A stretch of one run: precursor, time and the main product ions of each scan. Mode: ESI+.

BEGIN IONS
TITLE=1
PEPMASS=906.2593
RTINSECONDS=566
906.2560 999
429.0905 158
355.0692 127
341.0171 47
889.2486 30
281.0514 29
221.0835 29
503.1104 18
871.7452 17
59.0614 16
END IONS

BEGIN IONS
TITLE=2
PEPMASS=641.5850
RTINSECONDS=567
369.3524 999
195.0368 278
371.0668 186
389.0657 172
253.0840 117
371.0457 105
639.5827 56
372.0558 50
END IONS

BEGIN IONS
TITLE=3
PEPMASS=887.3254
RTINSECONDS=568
887.3195 999
870.7291 961
575.5116 686
576.5006 487
575.4887 277
576.5231 251
782.7527 247
613.4839 244
614.4766 219
782.7249 194
END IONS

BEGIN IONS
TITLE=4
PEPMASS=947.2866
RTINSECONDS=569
947.2886 999
59.0643 51
887.6204 27
919.7613 22
807.5938 21
903.5197 16
889.6684 16
887.4753 16
887.5258 16
843.6528 16
END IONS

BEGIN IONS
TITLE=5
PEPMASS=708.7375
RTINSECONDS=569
369.3526 999
708.7322 850
673.5923 244
367.3335 195
411.3637 94
59.0633 93
691.5995 80
663.5650 74
593.5790 70
673.6303 64
END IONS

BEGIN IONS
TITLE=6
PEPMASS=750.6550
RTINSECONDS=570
750.6542 999
477.3953 166
549.4874 131
575.5042 127
453.3927 96
479.4094 77
505.4290 37
491.4089 34
493.4180 30
88.0768 28
END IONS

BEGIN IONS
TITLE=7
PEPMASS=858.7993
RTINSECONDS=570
549.4871 999
547.4722 949
575.5006 597
841.6901 422
195.0354 244
601.5140 84
599.5006 74
573.4884 70
823.6748 58
585.4530 57
END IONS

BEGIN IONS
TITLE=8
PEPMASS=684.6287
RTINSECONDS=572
369.3504 999
684.6216 774
649.6054 368
368.3358 165
413.3745 113
411.3476 112
367.3333 97
667.6007 96
439.3748 81
580.5273 80
END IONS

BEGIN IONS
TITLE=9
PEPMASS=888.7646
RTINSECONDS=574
888.7574 999
575.5019 368
871.7361 320
615.4932 254
589.4766 122
577.5192 113
573.4841 62
601.5161 56
591.4965 42
313.2745 29
END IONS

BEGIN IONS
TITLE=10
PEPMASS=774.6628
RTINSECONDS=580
551.5003 999
501.4002 648
184.0746 106
756.5488 95
689.5853 86
161.1345 70
715.4451 61
756.5775 61
739.6998 57
715.4832 56
END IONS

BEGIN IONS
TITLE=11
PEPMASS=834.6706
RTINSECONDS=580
523.4732 999
577.5185 516
575.5002 277
549.4869 259
603.5364 195
817.6899 184
551.5049 111
561.4472 63
547.4706 50
END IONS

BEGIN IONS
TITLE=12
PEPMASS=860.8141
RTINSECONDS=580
549.4873 999
575.5027 945
601.5172 820
573.4879 448
843.7053 284
603.5356 238
547.4734 219
88.0768 85
195.0359 82
587.4677 48
END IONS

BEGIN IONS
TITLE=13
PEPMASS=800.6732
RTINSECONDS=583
800.6680 999
577.5149 371
527.4085 123
501.3929 87
411.0405 39
217.0177 29
412.0535 24
184.0729 18
END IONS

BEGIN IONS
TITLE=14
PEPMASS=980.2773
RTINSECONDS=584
980.2750 999
429.0868 125
503.1100 104
355.0727 83
281.0496 79
341.0172 56
415.0302 38
221.0851 32
369.1278 16
207.0308 15
END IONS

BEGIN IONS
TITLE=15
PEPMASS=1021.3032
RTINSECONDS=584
1021.2986 999
195.0368 57
59.0628 42
116.9704 19
966.7283 8
END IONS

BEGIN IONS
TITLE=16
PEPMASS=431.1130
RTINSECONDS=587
237.0823 999
195.0359 685
116.9679 168
431.1117 92
END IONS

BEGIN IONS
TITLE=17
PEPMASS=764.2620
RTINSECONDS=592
579.5352 999
491.4019 509
579.5129 377
549.4791 294
100.1149 267
577.5011 251
491.3716 232
365.3105 200
491.4269 185
729.6703 169
END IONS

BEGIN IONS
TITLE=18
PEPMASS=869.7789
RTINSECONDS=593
574.4898 999
852.7136 885
598.4899 779
572.4745 658
573.4869 584
597.4860 370
571.4716 359
548.4751 248
596.4749 210
576.5043 174
END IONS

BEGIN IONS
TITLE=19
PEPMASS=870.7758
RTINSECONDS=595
853.7189 999
548.4750 657
549.4786 625
575.4954 555
573.4818 553
599.4954 505
574.4901 446
597.4816 380
598.4897 348
577.5066 303
END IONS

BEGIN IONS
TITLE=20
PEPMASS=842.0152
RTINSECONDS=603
742.9927 999
545.4625 637
784.5762 625
824.6862 570
552.5142 554
743.0286 507
184.0715 495
554.5155 409
825.7241 392
575.4846 357
END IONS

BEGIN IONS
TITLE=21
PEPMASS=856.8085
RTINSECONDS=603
838.7946 999
535.4680 924
839.7057 349
597.4839 255
599.5001 252
537.4838 250
601.5171 241
561.4834 212
583.4706 188
559.4708 161
END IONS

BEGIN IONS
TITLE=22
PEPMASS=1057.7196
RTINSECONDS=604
1057.7112 999
195.0351 561
899.7081 420
863.7111 210
975.7349 108
875.6971 93
1040.7101 67
875.7214 62
116.9687 35
875.7465 33
END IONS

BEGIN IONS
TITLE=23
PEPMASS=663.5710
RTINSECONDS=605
369.3524 999
663.5651 535
495.2703 419
551.3262 388
607.3840 184
295.2180 141
439.2015 130
607.4064 103
369.3837 75
327.0959 61
END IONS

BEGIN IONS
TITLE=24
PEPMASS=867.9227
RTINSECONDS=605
579.5269 999
523.4687 647
611.8763 407
595.4720 380
578.5079 342
580.5156 337
563.8029 299
612.8931 276
552.4969 246
594.5154 221
END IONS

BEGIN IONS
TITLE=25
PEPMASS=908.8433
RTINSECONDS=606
587.4973 999
890.8253 985
891.7365 630
611.4995 497
623.5023 314
826.6970 239
575.5027 237
561.4841 234
589.5172 203
649.5185 186
END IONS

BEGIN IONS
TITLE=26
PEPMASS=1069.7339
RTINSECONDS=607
875.7042 999
221.0844 134
1069.7440 89
295.1063 87
369.1212 84
281.0500 49
END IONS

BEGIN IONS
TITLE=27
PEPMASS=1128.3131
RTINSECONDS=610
1128.3107 999
355.0692 110
429.0871 106
281.0524 47
503.0992 34
341.0205 24
221.0826 24
503.1220 21
1111.2705 20
295.1071 19
END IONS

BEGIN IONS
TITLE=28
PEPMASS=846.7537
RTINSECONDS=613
575.4976 999
549.4825 979
573.4824 952
547.4673 652
601.5140 625
829.7227 501
846.7469 478
263.2378 160
577.5126 132
811.7146 122
END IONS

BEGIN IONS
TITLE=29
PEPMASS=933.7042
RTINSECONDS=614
851.7039 999
933.7087 296
END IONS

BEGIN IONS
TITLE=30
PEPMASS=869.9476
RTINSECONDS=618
575.5060 999
561.4830 989
563.4951 899
537.4876 795
535.4749 687
549.4905 669
589.5165 214
577.5303 209
811.6540 191
596.4860 164
END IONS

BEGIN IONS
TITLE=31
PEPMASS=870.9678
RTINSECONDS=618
573.4839 999
575.4995 832
853.7252 792
597.4877 773
549.4896 609
599.5018 495
571.4731 344
603.5377 266
523.4713 234
551.4990 227
END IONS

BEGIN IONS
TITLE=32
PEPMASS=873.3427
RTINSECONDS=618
575.4991 999
599.5005 941
600.5046 561
577.5157 551
576.5028 551
573.4853 500
856.7419 429
578.5201 364
574.4894 340
601.5166 276
END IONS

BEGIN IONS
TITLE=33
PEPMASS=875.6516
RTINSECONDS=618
577.5098 999
578.5156 953
601.5104 874
602.5157 858
576.5037 821
858.7524 808
575.4963 530
600.5054 430
579.5239 417
580.5284 296
END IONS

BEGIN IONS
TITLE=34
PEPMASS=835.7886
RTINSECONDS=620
562.4886 999
576.5045 648
538.4897 567
578.5203 555
561.4855 484
564.5049 466
536.4708 391
550.4904 353
537.4835 338
577.5132 313
END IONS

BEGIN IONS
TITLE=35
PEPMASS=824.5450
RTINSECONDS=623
551.4930 999
550.4894 981
579.5241 424
552.5046 417
524.4745 416
553.5085 405
525.4777 375
549.4867 375
578.5215 367
523.4713 166
END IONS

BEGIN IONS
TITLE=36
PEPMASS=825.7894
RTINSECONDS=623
551.4932 999
552.4977 926
550.4894 539
553.5076 335
525.4774 327
579.5243 304
580.5269 288
554.5117 277
526.4808 228
524.4749 208
END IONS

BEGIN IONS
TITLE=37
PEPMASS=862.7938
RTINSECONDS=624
577.5127 999
575.4969 848
603.5268 823
549.4821 730
844.8282 643
551.4976 616
589.5054 614
563.4958 595
564.5048 544
565.5167 518
END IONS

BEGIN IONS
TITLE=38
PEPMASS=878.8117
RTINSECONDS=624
578.5116 999
579.5178 797
577.5065 771
605.5299 545
604.5275 529
580.5237 370
603.5271 346
606.5423 292
576.5048 270
861.7731 191
END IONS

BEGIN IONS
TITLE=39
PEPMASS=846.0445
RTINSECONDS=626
575.5032 999
549.4839 655
574.4804 618
573.4908 559
546.5448 485
828.7052 434
572.4630 412
573.4714 386
548.4833 353
550.4814 252
END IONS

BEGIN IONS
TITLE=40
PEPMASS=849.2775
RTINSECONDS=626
575.4995 999
549.4847 648
577.5146 505
576.5037 501
551.5002 482
550.4890 326
578.5189 290
552.5041 261
603.5327 93
604.5365 57
END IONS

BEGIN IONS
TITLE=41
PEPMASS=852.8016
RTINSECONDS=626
578.5127 999
579.5145 817
577.5081 721
552.4963 553
553.4993 477
576.5008 399
551.4943 382
580.5250 302
554.5105 261
581.5309 197
END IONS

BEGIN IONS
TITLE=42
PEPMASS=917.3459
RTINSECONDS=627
612.8814 999
917.3384 786
613.8887 743
611.8771 163
614.8940 102
END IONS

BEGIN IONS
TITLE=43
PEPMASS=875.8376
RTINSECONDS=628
576.5009 999
602.5171 982
578.5157 854
575.4974 827
601.5131 794
577.5125 745
858.7554 548
604.5317 355
603.5356 188
263.2369 116
END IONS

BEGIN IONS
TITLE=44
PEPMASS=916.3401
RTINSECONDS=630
916.3338 999
611.8771 985
612.8835 913
613.8901 453
610.8719 147
614.8924 65
END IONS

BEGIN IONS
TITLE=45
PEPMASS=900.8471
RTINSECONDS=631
601.5132 999
603.5279 749
883.7670 732
627.5289 680
577.5134 605
599.4995 381
575.5001 290
865.7602 217
605.5449 159
289.2526 139
END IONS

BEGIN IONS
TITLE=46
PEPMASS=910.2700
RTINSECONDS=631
607.8500 999
627.5299 937
601.5140 929
603.5292 887
608.8585 884
606.8470 877
577.5141 868
609.8638 724
605.8431 720
599.4996 702
END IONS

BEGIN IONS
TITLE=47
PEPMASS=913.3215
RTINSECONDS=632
913.3192 999
609.8669 291
610.8714 257
608.8587 240
894.8588 183
611.8767 169
895.8549 110
591.5325 100
612.8832 91
592.5370 57
END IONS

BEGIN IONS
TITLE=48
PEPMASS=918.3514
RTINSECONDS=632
613.8893 999
918.3472 905
614.8956 188
612.8842 179
END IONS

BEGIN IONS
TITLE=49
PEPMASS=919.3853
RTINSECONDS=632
614.8941 999
613.8907 599
615.8955 80
612.8798 66
END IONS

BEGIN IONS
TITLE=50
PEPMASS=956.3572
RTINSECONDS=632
956.3559 999
100.1125 102
649.5092 85
938.8845 61
699.5289 59
59.0617 58
674.5002 49
651.5410 48
END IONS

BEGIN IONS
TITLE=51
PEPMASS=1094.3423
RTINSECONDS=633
1094.3542 999
195.0354 801
1058.8934 114
1029.8352 88
237.0867 69
1040.8945 65
1028.7908 64
196.0362 63
1058.8636 49
429.3747 41
END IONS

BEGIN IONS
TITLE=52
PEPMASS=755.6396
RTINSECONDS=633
755.6482 999
59.0627 262
370.3573 179
369.3583 143
370.3389 128
369.3443 102
710.5240 84
510.4649 71
496.4337 70
287.2706 53
END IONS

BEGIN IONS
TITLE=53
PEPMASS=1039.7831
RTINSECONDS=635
881.7595 999
195.0354 493
855.7404 147
857.7096 111
957.7543 97
1022.8140 94
578.5056 76
1004.7621 67
877.7656 62
845.6704 55
END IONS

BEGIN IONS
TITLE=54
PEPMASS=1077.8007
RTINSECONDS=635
1077.7936 999
883.7635 974
195.0365 756
882.7609 402
881.7549 79
855.7224 74
604.5442 52
217.0139 39
END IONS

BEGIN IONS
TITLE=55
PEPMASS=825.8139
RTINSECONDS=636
552.5052 999
551.5020 760
580.5391 68
524.4762 66
523.4722 40
END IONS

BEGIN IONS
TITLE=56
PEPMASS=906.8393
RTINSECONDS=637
906.8334 999
606.5459 149
605.5397 120
607.5417 86
604.5330 39
100.1130 34
889.8969 18
606.5847 15
603.5310 14
649.5079 11
END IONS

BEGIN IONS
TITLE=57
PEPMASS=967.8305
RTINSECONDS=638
967.8364 999
882.7572 249
59.0625 46
882.8126 21
907.7249 14
END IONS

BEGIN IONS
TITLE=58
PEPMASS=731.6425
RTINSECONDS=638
731.6376 999
59.0630 214
184.0737 97
729.2983 45
195.0382 32
END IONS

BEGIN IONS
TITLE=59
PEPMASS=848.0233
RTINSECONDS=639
575.5055 999
576.5135 655
574.4883 628
549.4951 518
550.4944 514
548.4882 414
573.4889 403
577.5190 328
551.5051 275
602.5217 222
END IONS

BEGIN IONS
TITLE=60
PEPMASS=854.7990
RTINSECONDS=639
854.7959 999
580.5270 341
579.5206 268
581.5306 236
554.5141 186
553.5082 143
578.5231 97
555.5125 87
552.5038 57
551.4995 22
END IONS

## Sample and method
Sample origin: Homo sapiens
Clinical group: treatment-resistant depression
Treatment: electroconvulsive therapy
Time: about 3 weeks, before tenth ECT
Material: blood plasma
Method: QTOF positive mode
Data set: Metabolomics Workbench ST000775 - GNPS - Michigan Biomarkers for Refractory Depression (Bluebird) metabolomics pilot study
